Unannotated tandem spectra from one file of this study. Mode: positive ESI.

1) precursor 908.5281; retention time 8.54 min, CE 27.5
68.970 = 100
98.344 = 65

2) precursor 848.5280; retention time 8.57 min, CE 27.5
68.875 = 100

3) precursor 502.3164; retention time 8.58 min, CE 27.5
69.259 = 30
133.101 = 100

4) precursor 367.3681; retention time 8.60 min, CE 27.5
68.984 = 31
282.315 = 100

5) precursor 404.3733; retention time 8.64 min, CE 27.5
129.018 = 100

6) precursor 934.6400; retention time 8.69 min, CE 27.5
69.278 = 100
415.174 = 98

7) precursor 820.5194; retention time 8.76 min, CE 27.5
68.920 = 55
95.085 = 48
184.073 = 100
337.273 = 92
338.276 = 88

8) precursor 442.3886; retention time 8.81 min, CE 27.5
98.346 = 35
442.389 = 100

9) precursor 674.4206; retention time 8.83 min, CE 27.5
59.061 = 100
60.081 = 36
133.101 = 69
184.073 = 55

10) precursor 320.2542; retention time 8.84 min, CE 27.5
60.056 = 92
69.070 = 97
81.070 = 81
83.085 = 83
95.085 = 100
97.101 = 89
109.101 = 65
303.305 = 66

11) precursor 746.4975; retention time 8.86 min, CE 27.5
132.138 = 67
184.073 = 100

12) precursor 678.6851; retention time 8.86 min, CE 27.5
184.073 = 100
339.345 = 44
340.348 = 37
